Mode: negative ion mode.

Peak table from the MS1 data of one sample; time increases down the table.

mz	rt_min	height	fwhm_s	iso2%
135.904	8.56	9.1e0	5	-
122.898	8.56	6.6e0	4	-
262.859	8.57	1.9e1	4	-
272.787	8.58	8.0e0	5	-
146.938	8.60	1.7e1	5	-
187.853	8.60	1.5e1	4	-
127.868	8.61	2.0e1	6	-
103.921	8.61	1.6e1	8	-
207.834	8.61	7.1e0	7	-
102.948	8.63	3.2e1	10	-
134.893	8.63	1.5e1	10	-
217.860	8.63	1.2e1	5	-
197.808	8.65	8.5e0	3	-
125.927	8.67	2.1e1	4	-
162.843	8.67	1.0e1	9	-
262.854	8.68	1.1e1	5	-
126.933	8.69	5.1e0	3	-
100.934	8.70	3.2e1	22	-
206.974	8.70	1.9e1	14	-
112.986	8.70	7.1e0	5	-
187.844	8.70	5.1e0	4	-
215.869	8.73	7.1e0	3	-
649.109	8.74	4.1e0	5	-
125.875	8.75	3.1e1	25	-
118.931	8.76	1.0e1	4	-
117.930	8.78	2.1e1	6	-
170.835	8.78	6.3e0	5	-
160.841	8.79	1.1e1	4	-
151.918	8.79	5.1e0	5	-
137.011	8.79	3.3e1	7	-
125.931	8.79	1.9e1	5	-
145.929	8.79	1.4e1	7	-
119.912	8.79	3.0e0	4	-
127.872	8.81	2.0e1	17	-
153.883	8.81	5.3e0	5	-
113.929	8.81	5.1e0	3	-
103.922	8.82	2.1e1	18	-
128.878	8.82	6.1e0	3	-
125.927	8.83	1.3e1	3	-
172.828	8.83	4.7e0	4	-
137.902	8.84	4.1e0	3	-
114.932	8.85	1.7e1	8	-
122.891	8.85	5.1e0	4	-
134.892	8.85	1.6e1	6	-
171.927	8.85	4.1e0	5	-
143.866	8.87	5.1e0	5	-
146.937	8.88	1.7e1	9	-
117.929	8.90	2.6e1	20	-
200.854	8.90	8.0e0	3	-
378.778	8.90	5.9e0	7	-
173.871	8.90	1.6e1	4	-
183.016	8.90	1.5e1	6	-
163.901	8.91	3.0e0	3	-
136.902	8.92	8.2e0	6	-
101.945	8.92	6.9e0	4	-
122.895	8.93	6.1e0	3	-
556.013	8.95	3.1e1	3	-
137.011	8.95	3.1e1	12	-
118.927	8.95	1.1e1	6	-
870.252	8.96	1.6e1	3	-
657.014	8.96	8.1e0	6	-
1980.044	8.96	3.0e0	5	-
510.037	8.96	2.9e1	6	-
647.329	8.96	2.8e1	11	-
528.093	8.96	2.7e1	7	-
676.020	8.96	2.1e1	8	-
647.018	8.97	3.7e1	8	-
1016.194	8.98	6.1e0	5	-
520.060	8.99	3.1e1	7	-
526.104	8.99	7.0e0	5	-
206.976	9.00	1.8e1	4	-
134.987	9.00	1.4e1	13	-
559.298	9.00	1.2e1	3	-
112.990	9.00	7.9e0	4	-
693.341	9.01	1.0e1	4	-
118.990	9.01	4.1e0	5	-
144.924	9.01	2.2e1	18	-
648.025	9.01	1.3e1	3	-
146.936	9.03	2.1e1	7	-
141.867	9.03	6.1e0	5	-
134.897	9.04	2.0e1	5	-
104.928	9.04	3.0e0	4	-
206.972	9.05	1.9e1	8	-
174.879	9.05	1.3e1	4	-
187.849	9.05	8.1e0	6	-
114.935	9.06	1.5e1	18	-
127.872	9.07	1.8e1	7	-
178.980	9.07	1.1e1	8	-
125.935	9.07	1.0e1	6	-
190.928	9.07	8.1e0	7	-
118.928	9.08	1.3e1	4	-
236.107	9.09	4.3e1	7	-
405.275	9.09	6.6e0	4	-
237.114	9.10	6.6e0	4	-
531.097	9.11	4.4e1	3	-
221.151	9.11	2.0e1	6	-
585.023	9.11	9.1e0	7	-
123.902	9.11	9.1e0	5	-
195.808	9.12	7.1e0	7	-
146.941	9.12	1.4e1	8	-
648.334	9.12	5.2e0	4	-
161.858	9.13	1.1e1	3	-
262.863	9.14	9.1e0	4	-
293.177	9.15	1.9e1	7	-
528.088	9.16	1.5e1	10	-
678.016	9.16	1.3e1	4	-
137.008	9.17	3.9e1	11	-
145.933	9.17	1.4e1	7	-
676.018	9.17	1.1e1	4	-
178.978	9.18	7.5e0	3	-
136.896	9.18	1.2e1	5	-
155.861	9.18	8.1e0	3	-
125.930	9.19	2.0e1	10	-
134.990	9.20	1.1e1	9	-
160.843	9.21	7.1e0	4	-
187.855	9.22	9.0e0	4	-
199.853	9.23	1.0e1	3	-
531.088	9.23	4.1e1	7	-
117.928	9.23	2.7e1	9	-
528.104	9.24	1.5e1	6	-
125.876	9.25	2.6e1	19	-
118.930	9.25	1.0e1	5	-
272.791	9.25	8.1e0	5	-
118.991	9.26	1.0e1	9	-
162.986	9.27	1.1e1	5	-
160.848	9.28	8.9e0	6	-
206.974	9.29	1.5e1	6	-
676.028	9.29	1.1e1	4	-
647.331	9.29	1.1e1	4	-
631.000	9.29	7.1e0	4	-
556.018	9.30	1.5e1	10	-
135.905	9.30	6.1e0	4	-
102.951	9.31	3.3e1	23	-
531.097	9.33	4.6e1	4	-
104.930	9.33	3.0e0	7	-
100.929	9.34	2.3e1	6	-
168.839	9.34	5.9e0	5	-
103.922	9.34	1.5e1	7	-
145.933	9.35	1.0e1	5	-
144.922	9.37	2.5e1	6	-
146.943	9.37	1.8e1	7	-
162.981	9.37	1.4e1	13	-
170.838	9.37	9.1e0	4	-
172.858	9.37	8.2e0	5	-
502.093	9.38	1.2e1	2	-
123.900	9.38	7.1e0	5	-
531.106	9.39	3.0e1	4	-
137.011	9.40	2.9e1	11	-
136.894	9.40	1.2e1	5	-
127.874	9.41	1.6e1	5	-
352.861	9.41	7.1e0	3	-
215.874	9.41	7.1e0	4	-
168.989	9.41	5.6e0	6	-
218.992	9.42	5.1e0	5	-
173.870	9.43	1.7e1	7	-
368.976	9.44	4.1e1	8	-
117.927	9.44	2.5e1	4	-
114.936	9.44	1.7e1	6	-
162.842	9.44	1.5e1	4	-
144.919	9.45	1.9e1	5	-
162.838	9.45	9.1e0	4	-
134.984	9.45	6.4e0	4	-
125.928	9.45	1.8e1	12	-
187.853	9.45	1.3e1	4	-
122.894	9.45	7.1e0	6	-
170.828	9.45	5.1e0	3	-
125.876	9.47	3.1e1	17	-
205.843	9.47	1.1e1	5	-
216.851	9.47	6.1e0	4	-
218.873	9.48	1.2e1	4	-
199.854	9.48	1.1e1	4	-
137.008	9.49	4.1e1	7	-
117.931	9.49	2.4e1	4	-
144.923	9.49	1.4e1	4	-
160.847	9.49	1.3e1	5	-
134.895	9.50	2.0e1	7	-
145.932	9.51	2.0e1	7	-
146.939	9.51	1.6e1	3	-
178.977	9.51	1.0e1	4	-
187.978	9.51	5.1e0	4	-
118.935	9.51	1.4e1	5	-
187.849	9.51	8.1e0	5	-
117.927	9.53	2.5e1	4	-
200.867	9.55	8.1e0	4	-
183.017	9.56	1.0e1	8	-
136.898	9.56	6.1e0	3	-
207.837	9.56	9.0e0	7	-
208.830	9.56	6.1e0	3	-
171.931	9.56	4.1e0	3	-
137.011	9.57	3.1e1	9	-
218.865	9.57	1.0e1	4	-
122.894	9.57	7.1e0	5	-
162.983	9.58	1.2e1	5	-
112.986	9.58	1.0e1	4	-
100.935	9.59	3.7e1	9	-
135.900	9.60	1.0e1	4	-
352.859	9.60	8.1e0	2	-
179.843	9.60	7.1e0	5	-
127.873	9.62	2.2e1	12	-
160.847	9.62	9.9e0	4	-
